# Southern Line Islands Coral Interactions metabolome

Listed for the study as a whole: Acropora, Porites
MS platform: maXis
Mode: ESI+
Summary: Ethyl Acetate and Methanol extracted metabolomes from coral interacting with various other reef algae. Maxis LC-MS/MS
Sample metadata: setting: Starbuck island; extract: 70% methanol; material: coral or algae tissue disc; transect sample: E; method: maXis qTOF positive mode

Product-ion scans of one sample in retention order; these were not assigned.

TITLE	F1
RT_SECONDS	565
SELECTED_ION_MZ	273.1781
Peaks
135.0836,453;
137.0920,830;
147.0859,1000;
180.0332,755;
183.1094,660;
185.1214,812;
191.1821,887;
216.1201,981

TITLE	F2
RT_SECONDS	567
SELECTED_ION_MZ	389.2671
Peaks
99.0470,344;
116.0480,361;
140.1122,369;
151.0637,295;
180.0757,303;
181.0921,385;
193.0800,262;
197.0775,344;
206.1544,279;
213.1137,385;
223.0775,336;
231.1367,426;
241.0634,352;
245.1847,287;
251.1609,254;
260.8094,320;
261.1342,377;
263.1127,385;
271.1279,254;
278.1701,459;
287.1613,230;
290.1506,254;
297.1013,516;
303.2289,328;
321.1340,262;
323.1667,246;
333.2810,230;
349.1629,287;
358.7752,320;
370.2280,303;
375.1732,443;
386.7418,303;
387.2100,721;
387.2346,1000;
387.2675,295;
387.3029,320

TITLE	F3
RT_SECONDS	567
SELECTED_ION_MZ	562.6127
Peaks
111.1165,256;
123.0437,250;
125.1367,310;
135.0580,327;
149.1155,315;
150.0966,262;
195.1181,262;
197.1529,250;
207.1059,435;
223.1310,488;
226.9499,637;
238.1089,303;
249.1587,274;
274.0657,268;
281.2926,250;
284.2889,1000;
299.7178,250;
307.1022,286;
363.2983,268;
427.3082,256;
428.2733,262;
438.9579,274;
459.4070,268;
461.2518,262;
475.4313,256;
488.4124,381;
501.4792,310;
502.3710,375;
503.3216,339;
541.3578,280;
547.3995,256;
559.4131,381;
560.3908,560;
560.4048,393;
560.4224,589;
560.4559,482

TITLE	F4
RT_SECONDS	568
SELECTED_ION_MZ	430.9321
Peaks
101.0577,155;
108.0620,159;
115.9665,148;
116.0716,181;
123.1122,144;
158.9648,256;
191.1021,141;
193.0827,144;
195.0875,173;
217.1598,170;
225.0527,152;
226.9512,1000;
227.8351,181;
237.1394,148;
261.1599,155;
266.1400,155;
283.2354,152;
299.2390,148;
310.3405,144;
315.1910,155;
332.1809,144;
333.2788,152;
345.2909,148;
349.2930,155;
351.2897,144;
359.2613,300;
371.3279,213;
375.3351,144;
411.3605,365;
412.3558,224;
428.2713,177;
428.3721,242;
429.2374,235;
429.2812,220;
429.3046,534;
429.3682,455

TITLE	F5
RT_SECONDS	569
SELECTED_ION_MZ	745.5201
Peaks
109.0989,199;
141.0892,195;
173.1275,244;
175.1341,207;
181.0866,216;
184.0706,289;
203.0936,179;
226.9488,317;
258.2825,228;
262.1868,187;
268.9625,167;
277.1418,167;
346.9533,175;
351.1329,171;
355.0689,187;
368.7013,211;
391.2087,191;
403.2519,179;
404.8362,175;
417.4150,187;
443.0537,187;
487.4131,175;
491.2489,289;
493.2685,224;
509.3406,175;
513.7477,252;
531.3568,183;
663.4974,187;
677.5193,264;
696.3666,171;
709.3737,1000;
710.3845,472;
715.9410,187;
741.4665,191;
742.4857,203;
743.5488,207

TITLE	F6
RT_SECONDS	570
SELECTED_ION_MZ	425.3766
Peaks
89.9331,737;
95.0841,789;
109.1010,702;
121.1010,913;
123.0834,632;
123.1099,684;
137.0498,913;
139.0703,842;
139.1102,649;
143.0963,614;
147.1170,579;
151.1101,772;
151.1493,737;
153.0935,807;
159.1087,649;
173.0987,667;
181.0866,684;
183.0633,842;
225.1691,614;
237.1791,561;
240.1710,561;
250.1901,824;
253.1424,789;
259.1757,702;
269.1355,877;
317.1586,737;
331.2455,632;
343.1747,1000;
359.2583,544;
367.1818,579;
370.2813,894;
385.1579,684;
389.3488,789;
398.2872,649;
423.2192,737;
423.2749,772

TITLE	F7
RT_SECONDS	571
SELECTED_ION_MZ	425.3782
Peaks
107.0050,712;
109.0988,942;
114.0985,731;
115.0764,846;
121.0645,654;
123.1119,885;
128.9682,750;
130.1553,846;
135.0854,827;
151.0732,673;
160.1118,885;
191.1787,693;
193.1045,1000;
197.0407,808;
211.0495,885;
219.9105,827;
220.9300,846;
228.9748,885;
239.1200,789;
241.8887,808;
242.8462,731;
267.1210,654;
267.1666,827;
272.0622,654;
282.3177,693;
288.1194,846;
297.2036,750;
297.3306,731;
309.1489,846;
315.1621,769;
320.0073,769;
345.1645,712;
354.2461,942;
355.1457,769;
385.1848,731;
405.3644,808

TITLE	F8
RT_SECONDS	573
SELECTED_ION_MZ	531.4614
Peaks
90.9742,238;
104.9982,208;
120.9836,208;
133.9959,213;
155.1319,223;
158.1035,233;
181.1294,203;
205.1438,203;
219.0968,203;
237.0840,203;
254.8393,208;
263.1200,208;
277.2146,203;
354.3701,203;
362.9339,253;
397.2272,208;
398.3606,233;
407.2706,228;
409.2653,262;
419.2694,228;
432.2238,223;
432.3232,218;
445.3776,213;
455.0782,218;
462.3806,332;
469.3745,247;
473.3560,307;
475.4178,238;
476.2731,218;
514.3703,253;
528.4431,218;
528.5452,307;
528.8771,357;
529.3069,386;
529.4203,876;
529.4604,1000

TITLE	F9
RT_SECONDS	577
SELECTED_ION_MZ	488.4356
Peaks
97.1095,638;
109.1012,841;
121.0583,667;
121.0736,928;
123.0417,594;
151.0811,638;
206.1347,652;
230.9314,652;
241.1087,768;
284.1141,638;
285.1013,681;
305.1525,594;
311.1093,594;
311.2884,623;
314.1781,652;
319.2255,754;
329.2387,783;
331.2606,623;
333.2742,638;
361.1537,609;
373.2101,696;
373.2832,768;
377.2275,696;
417.2400,696;
427.2941,986;
429.2731,855;
429.3256,696;
432.8416,696;
443.8384,710;
445.2065,638;
455.2704,768;
471.2878,609;
477.7348,681;
485.3966,739;
485.5361,899;
486.4082,1000

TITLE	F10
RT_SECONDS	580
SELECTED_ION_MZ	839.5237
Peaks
136.0773,68;
139.0114,79;
158.9628,120;
167.1382,68;
212.0481,76;
226.9566,69;
272.1704,97;
274.1606,78;
302.1893,97;
315.1160,69;
322.1613,79;
350.2303,86;
355.3681,92;
362.9194,109;
373.1972,78;
430.9099,168;
466.5337,120;
467.5391,117;
468.5361,130;
469.5548,71;
471.1304,79;
483.5229,87;
486.2406,89;
488.3918,79;
489.3177,74;
500.9387,69;
503.3159,69;
566.9178,76;
570.8865,71;
630.3839,69;
771.4968,1000;
772.4995,177;
772.6764,69;
773.4993,157;
793.4776,83;
836.5366,73

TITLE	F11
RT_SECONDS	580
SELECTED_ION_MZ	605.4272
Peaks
109.1029,353;
123.1141,288;
132.0559,359;
133.0941,320;
148.1178,294;
162.0593,294;
207.0595,307;
225.0735,947;
226.0701,497;
234.9921,314;
265.1856,314;
267.1534,307;
282.3188,333;
289.1236,333;
321.1225,490;
333.2002,307;
335.2780,359;
337.2233,346;
371.3155,294;
373.3587,327;
417.3939,294;
447.3112,314;
489.3221,640;
493.2753,477;
505.3497,314;
535.3365,307;
541.4259,386;
545.3912,516;
549.3540,366;
601.4692,294;
602.4422,523;
602.4777,307;
603.2949,386;
603.3342,373;
603.4523,738;
603.4920,1000

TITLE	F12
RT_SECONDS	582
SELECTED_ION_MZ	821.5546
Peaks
90.9762,66;
97.1016,90;
106.9620,75;
123.1188,82;
170.1836,95;
184.0639,84;
196.1983,66;
337.2571,70;
352.2044,67;
375.2196,72;
403.3122,77;
405.1770,67;
427.0715,72;
435.0137,80;
438.5119,74;
444.2783,67;
444.3203,93;
452.5233,87;
460.4230,67;
466.2926,69;
466.3657,80;
466.5316,1000;
467.2903,72;
467.5446,403;
468.5406,198;
484.5406,67;
517.2821,82;
545.4966,75;
551.3229,70;
554.3133,67;
608.8938,67;
665.4307,74;
709.7879,70;
734.5545,69;
818.5886,205;
819.5603,70

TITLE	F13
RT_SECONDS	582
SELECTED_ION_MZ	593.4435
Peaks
121.0604,419;
125.1301,429;
132.0837,409;
141.0845,467;
150.0966,457;
151.1543,429;
247.1678,467;
251.0884,476;
265.1831,438;
270.0933,467;
278.7115,486;
293.1930,448;
297.1906,514;
308.1670,609;
337.1676,647;
378.2715,419;
405.2371,467;
424.7835,429;
447.3010,724;
469.3621,448;
489.3895,419;
518.5141,505;
523.2884,714;
534.4062,429;
555.3822,438;
562.4262,524;
575.4019,1000;
586.3183,429;
590.0400,495;
590.4042,429;
590.4570,724;
590.5056,733;
591.0509,467;
591.3720,952;
591.3972,895;
591.4697,552

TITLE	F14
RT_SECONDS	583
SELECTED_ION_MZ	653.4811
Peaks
97.0663,370;
97.1016,370;
107.0856,403;
109.1032,378;
122.0962,445;
123.0415,681;
133.0990,378;
153.0838,370;
158.9613,445;
163.1638,370;
177.1594,412;
223.1727,471;
226.9526,723;
242.9290,412;
243.9386,563;
249.1054,403;
294.9405,395;
305.1869,378;
325.2115,546;
336.8333,370;
350.2796,378;
351.2302,706;
357.2313,445;
409.2617,395;
447.3082,395;
466.5272,756;
474.3861,386;
483.2052,386;
525.2435,412;
567.4882,378;
584.4691,428;
592.4211,395;
593.4064,395;
639.4250,378;
651.4335,1000;
651.8385,412

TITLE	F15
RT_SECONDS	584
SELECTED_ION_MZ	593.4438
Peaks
122.1007,321;
161.0985,358;
185.1187,616;
207.0701,346;
217.1513,321;
233.1901,296;
250.1842,296;
253.8685,283;
263.1582,270;
277.1393,289;
279.2736,270;
280.1190,302;
293.1851,472;
297.1667,277;
301.2568,270;
305.1732,296;
307.1618,314;
308.2791,270;
320.9525,321;
337.1952,308;
339.1746,321;
340.1915,277;
391.1897,283;
417.3629,283;
475.2278,314;
503.5365,333;
531.3531,327;
531.4062,296;
560.4553,321;
575.4186,585;
576.4006,427;
576.4549,390;
590.7313,358;
590.8868,352;
591.3860,1000;
591.4390,409

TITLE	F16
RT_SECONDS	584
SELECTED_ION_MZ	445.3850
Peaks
107.9649,548;
139.0793,630;
139.1058,603;
141.1201,466;
149.0451,466;
153.0519,521;
165.0610,850;
166.0957,466;
174.1007,493;
177.0095,644;
191.0610,521;
191.1353,617;
193.1206,754;
207.1013,630;
235.0905,493;
247.1993,548;
260.1544,521;
275.1544,548;
287.0672,754;
319.1472,534;
319.1863,548;
329.1844,480;
349.2339,562;
375.2430,493;
384.2382,480;
385.2372,973;
387.2786,548;
387.3217,575;
389.2395,603;
399.2316,890;
410.1685,548;
430.3563,644;
442.2965,562;
442.3970,466;
443.2563,712;
443.3569,1000

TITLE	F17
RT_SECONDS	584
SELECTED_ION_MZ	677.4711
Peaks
112.9007,174;
115.0725,158;
118.0961,170;
131.0838,138;
195.1025,238;
226.9491,219;
227.1329,158;
250.1370,141;
263.1614,141;
270.9840,206;
323.2350,141;
333.1324,167;
336.9375,151;
337.1660,148;
346.1758,151;
394.0213,138;
403.2965,154;
434.8978,145;
446.2568,141;
447.2917,141;
466.5317,1000;
468.5420,151;
567.3369,215;
599.5740,161;
607.3579,145;
613.3175,145;
616.4812,164;
617.4134,219;
634.5607,141;
641.4440,141;
659.4070,141;
664.4663,154;
673.4080,151;
674.4962,322;
675.4468,190;
675.5202,338

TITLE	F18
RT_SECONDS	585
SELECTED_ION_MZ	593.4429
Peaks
121.0987,476;
123.0436,457;
123.1156,514;
133.1035,457;
135.1226,571;
139.1501,409;
141.0844,400;
145.1032,400;
165.0909,438;
189.0959,438;
189.1260,409;
194.1349,429;
208.1509,438;
214.1375,467;
226.9466,457;
242.9054,400;
261.2176,400;
262.1223,400;
279.1300,409;
283.3222,419;
300.8936,409;
320.8736,486;
379.1814,457;
408.2191,438;
475.2833,409;
529.4479,419;
542.0291,448;
565.4884,438;
567.7910,409;
575.4062,772;
576.4010,705;
589.8508,409;
589.8943,438;
590.4078,467;
591.3902,1000;
591.4689,800

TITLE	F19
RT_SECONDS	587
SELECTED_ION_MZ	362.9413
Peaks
97.0703,162;
123.0441,132;
135.1137,139;
158.9646,666;
166.8919,142;
180.1134,128;
183.9561,142;
195.0961,135;
207.1332,176;
213.1082,152;
223.1045,132;
226.9573,145;
233.1172,145;
235.0967,162;
239.1054,139;
250.7419,145;
251.0950,128;
269.2405,152;
275.2074,135;
278.8946,128;
279.1207,132;
284.2886,135;
291.2336,159;
295.1562,135;
303.0803,132;
305.1316,189;
306.2194,176;
307.1061,233;
328.0660,139;
360.3571,162;
361.0338,149;
361.1597,301;
361.1914,459;
361.2299,591;
361.2711,1000;
361.3326,152

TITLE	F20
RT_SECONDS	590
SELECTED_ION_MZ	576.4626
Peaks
137.0941,367;
147.1292,406;
158.9607,383;
181.0867,414;
243.1383,461;
280.1255,352;
323.1862,453;
331.1753,383;
335.1566,375;
340.2757,367;
349.1890,360;
367.3461,438;
368.2840,641;
375.3313,391;
409.3221,375;
425.3128,367;
462.3511,360;
467.5720,360;
491.3761,485;
513.4413,360;
515.2560,360;
515.3870,562;
518.3917,375;
538.4184,399;
542.3354,406;
558.4249,1000;
559.4315,375;
573.3384,383;
573.3698,375;
573.4384,805;
573.4583,829;
573.4709,867;
574.2717,508;
574.4105,422;
574.4744,852;
574.5182,367

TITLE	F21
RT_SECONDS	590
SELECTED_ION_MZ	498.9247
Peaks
125.0677,136;
145.0962,114;
158.9628,353;
159.9661,111;
163.0749,123;
167.1438,104;
181.0458,225;
199.0593,126;
219.1383,109;
226.9514,1000;
235.1330,106;
257.1165,106;
261.1406,106;
269.2500,114;
285.1143,109;
297.2866,138;
307.2243,109;
309.1636,101;
317.2191,119;
362.9326,183;
369.1985,116;
373.3135,138;
387.3057,106;
405.0888,116;
426.2245,104;
455.1169,101;
465.2788,123;
495.5554,109;
496.3321,333;
496.5467,101;
496.8317,123;
497.2649,158

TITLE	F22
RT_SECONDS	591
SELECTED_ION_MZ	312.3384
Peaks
48.9532,453;
106.9496,585;
111.1185,642;
112.1131,566;
116.1079,1000;
123.0635,774;
127.0722,604;
136.8587,283;
143.1415,283;
150.1988,679;
152.1394,698;
163.0594,774;
163.1459,755;
165.9774,849;
185.0019,245;
221.1136,755;
241.1497,434;
242.0097,963;
251.2490,774;
294.3116,660;
296.3124,831;
308.3099,679;
310.2561,717

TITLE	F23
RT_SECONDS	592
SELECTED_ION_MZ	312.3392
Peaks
96.0863,636;
97.0604,606;
97.0976,545;
109.1032,818;
112.1174,772;
116.9676,697;
121.1108,1000;
123.0813,349;
124.0792,515;
141.0420,364;
145.1010,394;
156.0681,530;
167.0666,742;
176.0653,682;
177.8313,606;
197.0747,652;
200.0983,591;
233.1535,697;
242.1184,394;
246.8457,258;
256.1345,500;
266.2830,288

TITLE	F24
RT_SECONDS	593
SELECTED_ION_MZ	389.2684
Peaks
121.8590,480;
123.0418,467;
163.0777,1000;
167.0669,494;
176.9700,558;
179.0652,545;
179.0999,480;
179.1478,571;
224.0570,480;
234.1091,623;
240.8940,519;
261.1025,519;
261.1403,455;
263.1165,545;
267.1416,701;
269.2244,455;
277.1392,558;
279.1342,701;
279.1874,506;
302.1872,455;
313.1913,519;
319.1855,584;
329.1775,584;
329.2064,714;
331.1883,494;
331.2106,519;
332.1985,714;
333.1146,545;
335.2139,571;
344.1571,545;
345.1918,519;
369.2108,623;
387.2408,935;
387.2948,532;
387.3730,494;
387.7335,623

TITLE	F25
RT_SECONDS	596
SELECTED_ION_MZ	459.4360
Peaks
126.1023,382;
126.1313,373;
175.0310,427;
179.0617,409;
191.0630,355;
193.0833,400;
194.1179,418;
197.0685,518;
263.2024,382;
273.1431,355;
289.2047,382;
291.1508,355;
291.2188,355;
304.1854,455;
317.2501,437;
331.1904,382;
333.2874,382;
335.1649,364;
345.1568,400;
347.7167,437;
371.1965,409;
372.7742,418;
373.3394,364;
377.2607,546;
389.2404,382;
391.2669,382;
401.1793,373;
401.3081,491;
415.3023,391;
417.3044,391;
433.3369,418;
443.3461,754;
444.3651,373;
457.2616,464;
457.3330,973;
457.3943,1000

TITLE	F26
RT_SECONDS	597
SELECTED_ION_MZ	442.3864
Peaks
98.1021,743;
121.0600,849;
121.1038,667;
128.0047,637;
138.0603,803;
139.0724,546;
143.1079,637;
145.0622,561;
161.0928,743;
163.1100,591;
182.0490,591;
189.1640,712;
208.1419,606;
210.1135,773;
220.8617,561;
250.1739,515;
253.1767,621;
263.1733,743;
267.0915,515;
270.1906,637;
275.1600,515;
317.1756,667;
325.2552,515;
336.2225,712;
341.1932,606;
343.2957,561;
347.0860,546;
354.7442,576;
355.2130,606;
357.2302,591;
385.2122,621;
387.2772,606;
399.2102,515;
399.2470,728;
410.3363,667;
440.5009,1000

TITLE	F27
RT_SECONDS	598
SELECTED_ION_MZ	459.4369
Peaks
121.0578,500;
123.1140,622;
151.0755,467;
158.9602,600;
161.0574,533;
164.1206,500;
165.0910,522;
186.0235,522;
193.0766,489;
218.0900,500;
235.0865,433;
249.1782,544;
250.9141,444;
252.9835,467;
255.0136,511;
275.1731,511;
289.2012,444;
306.1533,533;
311.1852,555;
313.2079,500;
319.1530,433;
356.2226,522;
359.2116,444;
371.2041,511;
371.2325,456;
372.2363,500;
390.2500,645;
397.7740,456;
401.2470,633;
415.2454,433;
417.3615,422;
443.3465,422;
457.2216,433;
457.2918,711;
457.3242,444;
457.4014,1000

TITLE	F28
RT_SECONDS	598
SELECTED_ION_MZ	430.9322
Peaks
90.9797,185;
109.1070,174;
119.0862,174;
152.0630,185;
155.0647,178;
158.9624,1000;
161.0145,152;
184.8785,152;
189.1201,159;
222.1147,144;
226.9489,159;
233.1132,163;
249.0920,141;
261.1494,148;
293.1716,141;
299.1933,163;
303.1933,189;
309.2816,152;
317.0975,170;
319.1921,163;
333.1891,156;
333.2509,144;
345.7005,174;
357.2602,207;
363.2046,167;
364.2159,144;
373.2321,215;
373.2662,193;
375.2453,289;
375.3301,148;
428.3873,200;
429.1883,152;
429.2542,211;
429.3001,237;
429.3341,230;
429.3642,144

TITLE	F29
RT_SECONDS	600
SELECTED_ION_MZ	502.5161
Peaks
119.0864,640;
123.0413,720;
139.0702,560;
151.0782,547;
167.0792,640;
191.0688,693;
208.1134,587;
219.0967,533;
264.1173,680;
273.1862,587;
291.1614,600;
292.1846,640;
313.2078,547;
318.9011,573;
333.2769,627;
371.2737,627;
389.3328,627;
391.1729,680;
397.8778,533;
404.2313,587;
412.2582,573;
419.3159,547;
421.2254,680;
443.2832,587;
443.2971,760;
443.3600,720;
445.1925,533;
445.2709,1000;
457.3268,587;
458.2765,987;
461.1640,560;
485.3914,560;
499.2995,587;
499.3657,653;
499.4505,867;
500.5213,960

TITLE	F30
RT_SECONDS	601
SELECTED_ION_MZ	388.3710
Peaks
111.0787,632;
114.0540,632;
123.0349,603;
149.0158,544;
161.0175,485;
161.0907,647;
177.0464,603;
178.1604,500;
184.8830,574;
193.0794,603;
194.1101,559;
207.0928,691;
219.9965,559;
230.0758,500;
235.0903,618;
241.1406,559;
247.1307,735;
249.0959,662;
251.0946,588;
253.0792,765;
253.1457,500;
259.1694,515;
263.1547,735;
271.1475,574;
275.0848,691;
289.1107,603;
315.1981,662;
318.1733,706;
327.2045,544;
331.2621,1000;
333.1356,529;
345.1984,485;
345.2835,559;
359.1485,691;
370.1169,515;
386.2409,574

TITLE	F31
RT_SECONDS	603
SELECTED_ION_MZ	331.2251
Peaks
83.8815,940;
106.0727,780;
119.0867,780;
121.0670,1000;
128.9731,820;
149.0962,860;
178.9292,800;
195.1044,940;
205.1100,700;
222.1868,860;
273.1771,700;
275.1577,540;
276.1359,660;
287.1515,560;
315.1454,760;
329.1628,880;
329.2053,600

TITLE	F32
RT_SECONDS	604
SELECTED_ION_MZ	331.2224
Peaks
105.0318,565;
106.0705,848;
123.1210,891;
183.0607,782;
205.0871,848;
205.1298,1000;
207.1387,739;
207.1588,457;
211.1541,761;
212.2343,500;
215.1116,848;
233.1079,848;
269.2272,696;
275.1642,826;
329.2131,391

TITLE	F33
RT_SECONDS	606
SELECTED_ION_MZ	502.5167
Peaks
117.0928,253;
121.0607,264;
155.1028,305;
158.9580,333;
159.0315,247;
193.0446,483;
203.1880,264;
221.1856,247;
226.9484,247;
231.1345,247;
235.1375,259;
238.9551,276;
243.0630,310;
245.1450,270;
249.1093,287;
271.2369,253;
276.1655,322;
287.0915,305;
301.1831,264;
311.2258,293;
347.2105,259;
375.1397,253;
399.2174,276;
417.2378,305;
417.3028,253;
425.4742,259;
439.3097,270;
441.3420,362;
444.3845,253;
449.2860,247;
458.8669,253;
469.5058,259;
483.3397,253;
499.5150,396;
500.3048,264;
500.5217,1000

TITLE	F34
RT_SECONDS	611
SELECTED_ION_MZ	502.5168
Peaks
121.0559,336;
123.0424,351;
156.9768,382;
195.0567,366;
233.1106,351;
275.1229,351;
277.1712,374;
288.1569,359;
301.2028,343;
305.1587,336;
305.2144,435;
317.2755,336;
319.1608,343;
321.1694,351;
329.2163,343;
330.1523,389;
333.2801,572;
373.3131,336;
373.3900,366;
389.3068,557;
438.2947,397;
443.3555,397;
443.3972,343;
444.2736,336;
445.2642,359;
457.3546,382;
467.3328,511;
485.3969,565;
486.3072,351;
498.7635,404;
499.4456,534;
500.2738,420;
500.5101,1000

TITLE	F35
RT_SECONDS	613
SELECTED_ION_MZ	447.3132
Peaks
107.9727,354;
121.0607,347;
137.0867,378;
137.1333,331;
153.0882,347;
178.9844,339;
203.1017,331;
206.1624,354;
211.0919,362;
221.0761,402;
223.0560,347;
235.1352,331;
263.1668,433;
293.1069,354;
293.1307,331;
295.1857,370;
301.1417,402;
317.1614,339;
333.1601,331;
335.2122,441;
349.2102,433;
363.3238,354;
385.2078,394;
388.2020,347;
389.2969,362;
391.2866,418;
399.2271,575;
403.3109,339;
429.2957,457;
431.3166,354;
445.1541,354;
445.2241,575;
445.2788,787;
445.3195,1000;
445.3334,481;
445.3665,575

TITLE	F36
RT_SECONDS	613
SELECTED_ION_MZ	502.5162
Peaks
154.0503,373;
175.1259,381;
181.0836,373;
207.1353,627;
209.0446,398;
216.9189,381;
237.1052,652;
244.1226,381;
270.3157,373;
289.1812,424;
291.1171,390;
291.2442,373;
307.1447,415;
319.1838,500;
367.2117,373;
377.1295,466;
391.1609,373;
391.2199,381;
415.3390,576;
428.1200,449;
442.2658,407;
442.4126,381;
443.2751,381;
443.3087,373;
445.3308,627;
458.2778,686;
483.3397,381;
499.3426,593;
500.3061,373;
500.4337,373;
500.5090,1000

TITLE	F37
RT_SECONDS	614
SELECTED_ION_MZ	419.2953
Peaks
114.0623,358;
123.0412,358;
150.9362,441;
151.1490,496;
167.0585,413;
171.0359,385;
193.0833,486;
197.1301,459;
207.1010,358;
231.1332,413;
249.1236,349;
249.1739,349;
252.1613,349;
263.1767,349;
269.0339,367;
289.1406,385;
291.1662,413;
292.1197,367;
293.1391,349;
293.1684,486;
302.1375,450;
308.2292,358;
331.2171,477;
333.1640,413;
349.1919,358;
359.1704,496;
361.1879,349;
361.2794,450;
363.2520,431;
371.2320,376;
372.2328,349;
402.3684,459;
417.2528,1000;
417.3013,385;
417.3369,551;
417.3642,523

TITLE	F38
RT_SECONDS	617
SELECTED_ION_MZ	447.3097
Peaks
132.9890,311;
135.0119,232;
139.0717,258;
149.0209,421;
158.9630,253;
161.1309,221;
178.9879,295;
179.0811,263;
180.9855,221;
205.2498,316;
226.9539,232;
235.1299,226;
243.9525,221;
259.1186,221;
270.8235,279;
287.1415,221;
290.1544,321;
303.1808,226;
313.1664,268;
317.1769,279;
319.1947,284;
322.1768,290;
325.1776,268;
331.1918,232;
349.1931,279;
360.2589,232;
360.3118,263;
361.2834,290;
377.2507,253;
387.2969,479;
388.1527,279;
412.8132,279;
445.2524,1000;
445.3018,742;
445.3655,779;
445.7988,305

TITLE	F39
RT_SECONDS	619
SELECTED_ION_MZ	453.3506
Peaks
90.9742,205;
114.0647,209;
127.1139,205;
165.1605,191;
179.1101,191;
180.9876,223;
182.0602,270;
185.1347,242;
187.0347,1000;
188.0431,181;
188.9783,177;
192.1049,186;
193.0771,181;
206.0544,181;
206.1258,233;
207.0985,177;
217.1950,205;
233.0531,270;
238.1344,195;
239.1573,200;
249.1838,209;
287.3063,237;
292.2258,209;
293.1418,205;
305.1694,237;
315.1132,195;
315.1627,177;
329.2093,237;
333.0920,340;
351.1405,195;
385.2675,177;
392.2528,228;
405.1768,177;
451.2295,354;
451.2995,265;
451.3177,181

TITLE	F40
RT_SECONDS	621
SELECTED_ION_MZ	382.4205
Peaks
97.1055,132;
111.1144,115;
121.0604,126;
123.0372,146;
123.0880,160;
129.1336,124;
140.1393,98;
149.1447,101;
158.0287,101;
158.1524,1000;
158.2013,152;
159.1139,96;
159.1566,214;
172.1731,121;
179.1422,138;
181.0815,107;
186.1871,115;
195.1015,107;
203.1223,138;
208.2000,90;
214.2223,107;
216.0469,81;
231.1127,81;
235.0904,155;
251.1200,194;
255.1144,98;
259.1600,90;
270.2832,84;
293.1352,96;
296.1416,110;
297.1563,98;
315.1488,112;
323.2098,87;
347.2652,101;
380.2433,138;
380.2834,93
